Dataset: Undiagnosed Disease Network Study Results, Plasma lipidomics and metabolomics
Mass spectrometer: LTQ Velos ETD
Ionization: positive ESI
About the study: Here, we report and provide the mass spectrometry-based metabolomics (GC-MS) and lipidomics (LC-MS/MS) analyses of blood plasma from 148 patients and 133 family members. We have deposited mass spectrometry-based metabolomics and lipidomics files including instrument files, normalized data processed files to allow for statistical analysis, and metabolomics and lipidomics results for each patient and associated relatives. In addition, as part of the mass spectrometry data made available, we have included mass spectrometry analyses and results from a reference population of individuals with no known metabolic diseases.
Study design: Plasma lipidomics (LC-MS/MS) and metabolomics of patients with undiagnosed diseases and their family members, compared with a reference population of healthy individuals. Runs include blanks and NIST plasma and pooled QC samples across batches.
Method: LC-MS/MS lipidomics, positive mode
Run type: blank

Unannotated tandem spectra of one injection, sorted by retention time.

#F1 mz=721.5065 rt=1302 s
661.3433   100
703.5096   74
704.4982   60
636.1972   47
685.6169   46
702.5568   33
663.4274   26
636.9186   25
371.1548   19
694.5649   18

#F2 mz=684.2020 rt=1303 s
341.0181   100
359.0291   77
355.0706   68
221.0847   45
429.0890   41
149.0451   29
225.0434   28
285.0100   18
281.0514   18
400.9852   16

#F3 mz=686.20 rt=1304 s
343.0155   100
341.0177   80
361.0261   73
357.0678   68
221.0845   65
359.0287   64
355.0702   63
431.0868   53
342.0184   49
149.0449   47

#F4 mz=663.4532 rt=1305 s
496.2695   100
552.3328   88
495.2664   41
608.3958   29
551.3293   20
440.2070   11
439.2033   7
647.5476   5
395.2646   5

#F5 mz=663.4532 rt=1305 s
608.3568   100
607.5292   20
552.2709   20
629.5015   5
551.3026   5
647.4670   5
646.5090   4

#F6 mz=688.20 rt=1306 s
343.0161   100
361.0270   88
357.0687   74
221.0845   47
149.0450   45
344.0158   44
431.0862   41
223.0807   36
345.0152   35
362.0265   35

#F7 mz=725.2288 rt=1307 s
707.5489   100
708.5599   60
706.7730   45
639.8517   34
666.5804   34
681.6573   30
690.3966   19
665.6253   19
667.4493   18
682.6317   17

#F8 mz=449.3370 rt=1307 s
335.9830   100
209.9973   95

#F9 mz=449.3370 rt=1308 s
431.2050   100
389.1469   32
440.4259   20
432.1726   18
391.1751   14
407.1314   10
413.3745   9
333.3526   8
387.0289   7
390.0453   7

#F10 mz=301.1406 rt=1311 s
240.2057   100
283.2391   16
260.1783   6
171.1693   6
284.2557   6
259.2035   5
273.2845   4

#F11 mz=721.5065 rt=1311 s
703.5500   100
661.3257   60
704.5411   48
685.6530   39
636.0862   37
694.5787   36
702.7781   36
636.9546   17
658.5820   16
663.4119   16

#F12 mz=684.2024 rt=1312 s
341.0180   100
359.0289   81
355.0705   71
221.0847   48
429.0889   43
149.0450   31
225.0432   29
281.0514   20
285.0100   19
400.9847   17

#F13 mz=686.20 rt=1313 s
343.0158   100
341.0183   92
361.0269   78
357.0681   73
221.0846   69
359.0290   66
355.0706   62
431.0879   57
149.0450   57
342.0189   52

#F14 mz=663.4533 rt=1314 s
496.2696   100
552.3329   91
495.2665   40
608.3958   31
551.3294   20
440.2068   12
647.5472   8
439.2032   7
395.2649   6

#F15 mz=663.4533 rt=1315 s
608.3682   100
607.5071   21
552.3149   19
629.4705   7
647.4589   6
551.3609   5
646.5172   5

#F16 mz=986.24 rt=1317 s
901.4031   100
925.8707   53
940.6361   47
850.1614   43
447.1160   43
968.0034   41
968.8293   41
881.7518   39
355.0257   31
926.6370   30

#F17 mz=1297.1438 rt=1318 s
1262.9413   100
1174.9280   24
1248.9817   23
1265.0049   13
1174.0322   4

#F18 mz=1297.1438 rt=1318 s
1262.0293   100
1247.9836   24
1174.0271   18
1264.0276   9

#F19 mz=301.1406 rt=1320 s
240.1921   100
284.0898   10
255.0370   9
242.0065   7
283.1924   6
189.1931   6
241.2732   5

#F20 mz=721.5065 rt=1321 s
703.6913   100
661.5771   71
704.6544   51
702.8043   45
636.2657   33
685.4951   33
465.4048   20
694.6503   18
373.3436   18
663.5201   16

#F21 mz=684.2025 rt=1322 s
341.0180   100
359.0289   76
355.0704   71
221.0847   47
429.0889   42
149.0450   30
225.0433   27
281.0515   19
285.0100   19
400.9850   18

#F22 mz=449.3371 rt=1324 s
431.3795   100
389.2777   21
432.2649   19
413.3036   14
438.6634   13
390.0456   10
391.2400   10
441.0366   10
405.7790   10
408.1295   10

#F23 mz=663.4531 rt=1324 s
496.2695   100
552.3327   89
495.2663   43
608.3957   29
551.3292   21
440.2071   11
647.5468   7
439.2037   7
395.2648   7

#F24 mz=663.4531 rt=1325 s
608.4079   100
607.5793   22
552.3525   20
629.5395   7
647.4958   7
551.3688   5
646.5807   5

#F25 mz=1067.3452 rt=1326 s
983.4137   100
1050.7736   70
1049.7264   56
1015.2197   48
898.8050   46
905.0545   39
718.6457   36
967.8629   34
1011.0348   34
982.3424   34

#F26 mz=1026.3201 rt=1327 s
428.9915   100
502.9446   69
963.1467   65
355.0735   48
340.8684   32
281.0323   28
724.8584   15
966.0552   15
284.9648   14
1007.7499   14

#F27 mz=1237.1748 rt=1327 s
1188.9866   100
1203.0685   59
1101.1556   47
1114.9722   46
1205.2960   24
1027.0493   17
1204.6591   14
1100.0126   12
1221.3132   10
1013.0069   8

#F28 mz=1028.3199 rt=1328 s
503.0960   100
429.0020   90
505.0618   72
504.0310   69
431.0489   65
965.1581   63
355.0926   53
357.1366   34
356.0233   34
1011.0507   34

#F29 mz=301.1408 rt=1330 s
240.1990   100
241.1425   16
283.2526   13
245.0315   12
125.0130   8
255.1938   8
154.9099   7
284.0935   5
173.1902   5
277.1049   5

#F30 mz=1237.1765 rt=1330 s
1187.9750   100
1202.1210   63
1099.9664   53
1114.1023   48
1204.0601   29
1201.4857   12
1220.2932   11
1026.0521   9
1203.1055   9
1012.0261   8

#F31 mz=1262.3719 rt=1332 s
1175.0658   100
1178.4833   50
1245.1331   48
1087.0001   21
564.0270   21
1246.4349   20
627.5375   15
1173.9800   14
911.3162   13
904.6201   12

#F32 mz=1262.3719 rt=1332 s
1174.0806   100
1244.9630   29
1173.4023   23
923.8535   22
1194.6129   22
587.6635   21
742.9001   18
1169.0841   16
1243.9865   15
1007.2607   14

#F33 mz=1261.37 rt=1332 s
1244.4286   100
1173.0419   56
1099.0634   56
1217.5947   39
970.7993   34
1200.7024   26
791.3005   25
1182.5624   23
1146.4495   21
913.5085   21

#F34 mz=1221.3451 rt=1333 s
1187.1365   100
429.0061   30
355.0027   24
430.9832   21
503.0615   15
430.0513   12
1185.8391   12
357.0403   11
356.0528   11
504.0984   9

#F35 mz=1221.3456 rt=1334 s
1186.3436   100
1185.4758   91
503.0485   41
429.0975   30
356.1266   26
371.0782   25
430.0880   18
517.7914   18
340.9179   9
281.0532   9

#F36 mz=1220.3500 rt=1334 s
1185.2736   100
428.9649   35
355.1248   31
1184.3575   23
371.0685   15
1168.9514   11
650.0619   10
281.0885   8
341.1418   7
1039.4468   6

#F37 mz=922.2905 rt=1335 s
355.0704   100
341.0179   42
285.0099   40
359.0292   32
281.0514   32
299.0618   23
266.9991   17
223.0639   13
149.0451   13
429.0900   11

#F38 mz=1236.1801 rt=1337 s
1186.9548   100
1098.9210   55
1113.0304   50
1129.1622   47
1201.0549   44
1203.1311   24
1218.9714   20
1024.8524   15
1128.4971   13
1202.3655   6

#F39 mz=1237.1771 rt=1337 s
1189.9727   100
1102.0626   55
1132.1368   52
1204.0074   51
1115.9460   42
1131.4280   25
1028.0010   23
1222.0634   19
1206.0364   18
1130.2529   13

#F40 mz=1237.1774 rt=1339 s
1188.9435   100
1131.1243   60
1101.0885   53
1115.0803   49
1203.1284   49
1220.9221   26
1204.9012   24
1130.4849   15
1027.0211   10
1013.0241   10

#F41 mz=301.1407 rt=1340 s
240.3006   100
301.1390   36
283.2139   31
245.1653   27
241.0699   23
282.3289   12
189.1495   11
159.1746   9
284.1279   8
242.1679   8

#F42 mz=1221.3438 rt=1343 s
1187.3016   100
1180.3820   79
356.0422   64
1162.3676   53
879.1313   41
355.0746   31
1038.7728   30
503.1510   28
1185.3837   27
1186.5653   24

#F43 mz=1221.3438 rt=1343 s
1186.1039   100
428.9908   90
1185.0724   60
371.0839   37
1174.8531   33
1191.6494   26
798.5784   25
969.8074   23
1037.6029   22
504.2858   21

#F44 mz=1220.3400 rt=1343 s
1185.2078   100
1135.3806   70
1202.4707   68
429.1521   67
1177.7224   63
503.2750   62
1184.0682   46
682.3821   36
1162.5127   36
1176.9969   34

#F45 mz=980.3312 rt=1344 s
429.0644   100
355.1005   47
895.2903   30
891.8678   26
917.7224   25
888.9302   22
340.9950   16
962.5264   15
892.5240   13
503.0715   12

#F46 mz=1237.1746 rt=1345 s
1188.0476   100
1099.9519   93
1203.8698   57
1220.0005   57
1114.0367   56
1201.8976   55
1187.4100   16
1025.9049   15
1130.0345   12
877.7911   12

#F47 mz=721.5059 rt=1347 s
703.5477   100
704.4984   73
636.2556   66
661.4720   65
685.3290   31
694.6668   29
663.3934   27
675.5571   27
658.2858   26
702.5295   26

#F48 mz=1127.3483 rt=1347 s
1067.9524   100
1110.9209   91
1039.8298   65
1109.8478   57
951.9732   45
1091.7284   44
1026.0375   41
1092.5648   39
1043.1288   32
780.2482   30

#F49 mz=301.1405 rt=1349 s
240.1656   100
245.2829   14
259.1843   13
284.3547   9
283.2365   9
113.0838   7
95.0401   6
174.9988   6
240.9911   5
237.2646   5

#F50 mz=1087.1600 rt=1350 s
1055.0217   100
1070.9326   61
966.9464   27
1053.6906   8
1071.8964   4

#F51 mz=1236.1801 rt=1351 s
1186.8773   100
1203.0950   71
1219.0502   51
1098.9813   48
1113.0837   24
1201.1176   20
1129.0771   16
1202.2612   16
1010.9498   12
1151.0505   12

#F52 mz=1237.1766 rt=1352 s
1190.0118   100
1205.9431   95
1116.0950   77
1101.9910   41
1222.1234   37
1221.2922   31
1026.9807   19
1132.0476   17
1204.0782   16
1114.9844   15

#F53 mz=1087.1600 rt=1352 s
1054.0654   100
1070.0807   55
966.0485   22
1053.4487   21
1069.3811   17
965.0729   5
355.1457   4

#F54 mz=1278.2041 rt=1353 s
1260.9714   100
1261.8956   68
1218.6620   48
325.0485   45
1241.6439   42
1154.6270   38
632.6470   38
1194.4867   37
1191.1802   37
889.2175   35

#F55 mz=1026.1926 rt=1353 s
728.9237   100
149.0450   60
221.0845   48
594.9380   45
534.9706   38
460.9513   33
654.9055   32
742.9736   30
400.9852   23
668.9565   19

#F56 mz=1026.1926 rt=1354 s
993.0547   100
905.0260   37
1008.9945   14
816.9680   4

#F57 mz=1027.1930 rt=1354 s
995.0538   100
907.1012   30
1011.0673   13

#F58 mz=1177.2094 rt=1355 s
1143.0304   100
1129.1191   49
1041.1069   37
1161.1974   23
1145.1130   22
967.0356   22
953.0883   16
1055.2439   14
1040.1158   7
1143.8882   6

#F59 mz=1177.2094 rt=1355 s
1141.9430   100
1039.9358   52
1127.9274   51
1160.0874   27
1054.0369   18
1144.1079   17
965.9631   15
951.9603   10
1159.3900   9
1038.9109   8

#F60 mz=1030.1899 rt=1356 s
997.0897   100
909.0059   34
996.4130   24
1013.0557   15
908.1657   13
1012.2319   4

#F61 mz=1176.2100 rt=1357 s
1038.8947   100
1140.9968   98
1126.9968   82
950.9843   31
964.9299   28
1159.0469   23
1143.1622   20
1053.0391   19
877.0192   15
1142.5421   10

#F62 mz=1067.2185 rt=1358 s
1049.8394   100
1050.8774   58
982.8438   54
935.6086   44
1005.3879   35
1051.8195   32
1004.2437   26
932.8917   25
791.6915   22
1006.8478   21

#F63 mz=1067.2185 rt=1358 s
1049.8103   100
1048.8141   75
982.2780   41
1007.2267   29
1009.8149   27
935.4079   27
1006.3053   27
1007.9520   25
895.8205   23
1031.8505   20

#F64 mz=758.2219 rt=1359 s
281.0515   100
299.0622   73
341.0180   70
149.0451   64
415.0374   61
359.0290   57
355.0706   51
221.0847   50
225.0434   29
429.0891   21

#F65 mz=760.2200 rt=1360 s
281.0514   100
149.0450   92
299.0621   71
221.0846   56
341.0179   56
417.0354   50
343.0159   45
359.0287   42
283.0488   40
355.0706   37

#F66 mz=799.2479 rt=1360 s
781.7285   100
547.2868   43
739.8392   38
525.3697   30
731.1786   30
765.4893   24
780.7079   23
688.5289   21
750.5984   18
563.3002   17

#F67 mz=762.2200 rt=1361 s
149.0451   100
283.0490   79
281.0514   74
301.0596   66
417.0358   62
343.0157   61
221.0848   57
361.0263   53
299.0624   51
282.0515   49

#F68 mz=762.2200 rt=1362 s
507.1004   100
505.1210   91
283.0671   91
281.0724   69
506.1277   55
431.0872   54
282.0841   49
433.0875   46
284.0881   31
504.1587   27

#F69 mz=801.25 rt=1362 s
782.6698   100
783.6362   34
563.2371   21
425.1660   19
740.6649   18
716.4857   16
732.7628   16
544.3237   15
523.4517   15
463.4207   14

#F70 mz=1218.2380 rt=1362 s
1176.5400   100
829.0040   67
1182.6572   63
940.8923   50
1065.0248   34
1175.2356   32
1134.4524   30
585.5904   28
1200.9583   27
1118.5665   25

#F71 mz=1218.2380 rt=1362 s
1195.6445   100
1199.6366   89
1200.6851   89
1182.0403   75
1132.7544   68
848.1381   62
1173.8147   57
1188.2590   57
1072.7335   43
776.7365   40

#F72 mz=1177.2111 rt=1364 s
1143.0951   100
1128.9313   56
1040.8345   53
952.9586   31
1142.4337   27
1070.9923   15
1055.0803   14
1161.1071   13
1143.9661   12
1145.0625   12

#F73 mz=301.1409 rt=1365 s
245.0474   100
283.1704   75
214.0917   72
241.0691   65
284.1324   42
170.1731   41
171.0271   38
258.9934   34
227.1661   32
189.1128   31

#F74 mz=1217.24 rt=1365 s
1199.9495   100
1132.5863   81
1084.5701   54
1130.7277   40
1104.8219   40
1056.6334   37
1128.9337   37
1023.7905   33
1152.6251   32
688.6245   31

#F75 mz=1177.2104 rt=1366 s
1142.2687   100
1128.0515   69
1040.0642   55
1141.6550   34
1143.8765   26
1054.0883   22
952.0548   18
966.1154   14
1039.2515   13
877.9004   10

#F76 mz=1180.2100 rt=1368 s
1145.1213   100
1042.9008   55
1131.0253   49
1162.9421   47
1057.1075   40
1161.7604   35
1144.4031   26
1147.1160   22
969.0850   16
1041.0579   15

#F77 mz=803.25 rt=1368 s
413.1976   100
785.6987   44
784.7756   43
743.5488   36
773.6472   19
786.7108   19
759.5830   16
760.6794   15
400.9411   10
758.5992   9

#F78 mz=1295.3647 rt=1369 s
1261.3193   100
355.1154   42
1260.5709   25
503.1700   21
281.0690   14
357.1386   11
429.1450   11
431.1774   11
430.0487   9
652.1926   9

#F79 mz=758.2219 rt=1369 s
281.0517   100
299.0623   75
341.0182   74
149.0451   71
359.0292   56
221.0848   51
415.0376   50
355.0707   40
225.0435   35
344.9769   20

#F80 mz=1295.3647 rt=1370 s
1260.4095   100
1259.5773   52
430.0146   33
429.0655   26
415.1493   23
341.0230   21
503.1841   18
371.1452   17
354.9882   16
356.1080   15

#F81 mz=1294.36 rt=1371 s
1259.3777   100
1258.5139   62
503.0961   52
355.1021   49
429.0121   49
340.9897   33
281.1976   16
371.2345   10
815.4572   9
577.0659   9

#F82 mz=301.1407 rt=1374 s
240.2350   100
283.2103   32
273.2690   19
242.1344   17
244.9966   15
243.2189   14
227.0645   13
177.0909   13
188.9165   10
253.9818   9

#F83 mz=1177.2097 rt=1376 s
1161.0670   100
1070.9547   69
1128.9774   53
1144.9646   48
1041.1099   46
1092.8833   39
987.9717   36
1142.8427   35
945.9099   32
1042.5463   31

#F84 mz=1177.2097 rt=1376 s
1159.0797   100
1142.1996   90
1159.8806   56
1127.9402   51
1144.1533   42
1054.0344   35
1039.2313   32
294.9903   31
1055.7478   30
1073.5507   23

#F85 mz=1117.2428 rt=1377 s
995.1121   100
1083.3074   73
1069.1426   64
981.0980   43
1101.2623   40
907.1252   33
994.1556   28
1011.0385   24
1085.2167   20
1099.8844   16

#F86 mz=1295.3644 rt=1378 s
1261.4258   100
429.1502   53
505.0990   48
355.0724   40
1260.7849   36
356.0905   36
1259.6211   34
1210.3114   26
326.3047   24
1054.8307   22

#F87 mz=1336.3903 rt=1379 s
1300.0701   100
1176.1714   88
1247.9006   81
1320.2069   66
920.6030   53
1031.7142   49
699.3457   44
795.9271   42
1302.1917   41
1253.5441   34

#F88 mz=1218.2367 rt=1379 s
1120.8602   100
1177.0237   57
822.2868   50
989.2092   40
1200.8195   40
566.1635   35
505.1722   34
907.6317   32
1122.5449   30
1083.2847   30

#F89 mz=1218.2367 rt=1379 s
1173.7451   100
1199.6288   81
1155.7084   75
1200.8505   73
1157.7509   61
988.8858   61
1181.4658   58
1160.8925   55
869.7751   54
978.7539   52

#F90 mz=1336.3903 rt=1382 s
1251.2970   100
1273.1033   94
1199.9089   84
1319.4412   81
1286.6772   76
1245.8861   75
1106.1588   68
549.0659   67
1318.3464   62
1284.6041   59

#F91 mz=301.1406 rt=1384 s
240.2609   100
244.9579   27
157.1148   26
241.0733   22
283.2116   14
255.2578   13
215.9786   12
260.1336   11
226.0779   9
213.1037   9

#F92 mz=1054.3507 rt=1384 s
965.9977   100
503.0967   99
429.0728   96
355.0383   58
1036.7550   52
280.9731   38
962.6599   32
891.7759   31
963.3105   29
340.9678   26

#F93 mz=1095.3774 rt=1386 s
1077.8521   100
1078.9218   85
1036.2654   84
1011.6327   62
1069.4698   36
1038.3083   33
1033.3646   23
887.2659   22
761.6501   20
995.7256   20

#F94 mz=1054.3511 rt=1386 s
430.1448   100
431.1016   99
503.2170   85
504.2711   66
1037.6772   60
355.1459   58
965.2226   54
971.5630   53
968.0095   51
1039.0386   46

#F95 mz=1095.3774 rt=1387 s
1077.1254   100
1077.9122   58
1037.6165   39
1010.5273   33
924.9458   23
1035.2159   20
1075.8784   19
1059.1270   19
1035.9779   19
923.8536   18

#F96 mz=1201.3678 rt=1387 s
1184.1036   100
1184.9413   58
1117.3545   48
855.7574   33
1158.9978   31
1158.0465   30
1166.6459   26
867.6254   21
1113.5199   20
1178.5085   19

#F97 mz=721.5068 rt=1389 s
295.1932   100
234.1769   91
353.8001   86
371.1611   85
443.4182   83
165.0018   80
495.0341   78
589.9619   75
446.3826   71
234.8678   71

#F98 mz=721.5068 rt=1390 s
703.5610   100
661.4370   77
636.1757   48
702.5726   37
704.6563   36
685.4418   27
662.5341   22
663.4738   20
686.6193   19
694.4124   15

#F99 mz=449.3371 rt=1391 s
109.1011   100
204.8951   58
253.8170   54
375.9187   53
347.2180   51
307.2192   50

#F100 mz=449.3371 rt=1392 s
431.2859   100
389.2708   40
440.4886   24
403.3304   13
386.0352   13
433.2249   12
361.1796   11
364.0159   11
432.2476   10
391.2017   10
